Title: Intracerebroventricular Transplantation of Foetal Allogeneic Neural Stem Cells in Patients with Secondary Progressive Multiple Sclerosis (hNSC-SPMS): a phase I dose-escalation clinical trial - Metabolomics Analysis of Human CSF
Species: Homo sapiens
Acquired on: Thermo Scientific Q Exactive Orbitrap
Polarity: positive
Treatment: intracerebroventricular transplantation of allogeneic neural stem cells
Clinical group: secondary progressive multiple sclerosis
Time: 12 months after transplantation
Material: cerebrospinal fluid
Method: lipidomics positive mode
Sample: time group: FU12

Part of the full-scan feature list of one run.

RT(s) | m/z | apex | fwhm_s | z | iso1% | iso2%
287 | 179.0479 | 6.3e4 | 8 | - | - | -
287 | 237.0637 | 6.0e4 | 7 | - | - | -
287 | 221.1600 | 5.9e4 | 5 | - | - | -
287 | 217.0118 | 5.4e4 | 35 | - | - | -
287 | 216.0169 | 5.4e4 | 7 | - | - | -
287 | 157.9910 | 5.3e4 | 5 | - | - | -
287 | 142.9913 | 5.2e4 | 7 | - | - | -
287 | 202.1290 | 5.0e4 | 5 | - | - | -
287 | 143.9810 | 4.5e4 | 5 | - | - | -
287 | 202.2279 | 4.4e4 | 5 | - | - | -
287 | 172.9758 | 4.1e4 | 8 | - | - | -
287 | 230.2479 | 4.0e4 | 147 | - | - | -
287 | 236.0427 | 3.3e4 | 40 | - | - | -
287 | 284.3314 | 3.2e4 | 5 | - | - | -
287 | 179.0766 | 2.4e4 | 5 | - | - | -
289 | 183.0101 | 2.3e5 | 7 | - | - | -
289 | 197.0222 | 2.1e5 | 7 | - | - | -
289 | 158.0113 | 2.1e5 | 7 | - | - | -
289 | 161.0145 | 1.7e5 | 7 | - | - | -
289 | 182.0224 | 1.5e5 | 7 | - | - | -
289 | 140.9958 | 1.4e5 | 7 | - | - | -
289 | 157.9747 | 1.2e5 | 7 | - | - | -
289 | 175.9854 | 1.1e5 | 7 | - | - | -
289 | 175.0014 | 1.1e5 | 5 | - | - | -
289 | 240.0279 | 6.4e4 | 7 | - | - | -
289 | 159.9701 | 5.3e4 | 7 | - | - | -
289 | 204.9941 | 5.2e4 | 5 | - | - | -
289 | 261.1810 | 5.2e4 | 7 | - | - | -
289 | 257.9329 | 5.1e4 | 5 | - | - | -
289 | 239.9779 | 5.1e4 | 5 | - | - | -
289 | 177.9809 | 4.9e4 | 5 | - | - | -
290 | 247.1667 | 1.6e5 | 10 | 1 | 13 | -
290 | 280.9543 | 5.3e4 | 7 | - | - | -
290 | 146.1652 | 4.0e4 | 8 | - | - | -
290 | 363.1563 | 2.2e4 | 8 | - | - | -
291 | 154.1204 | 3.9e4 | 10 | - | - | -
291 | 362.9575 | 3.0e4 | 7 | - | - | -
294 | 779.2310 | 1.6e4 | 5 | - | - | -
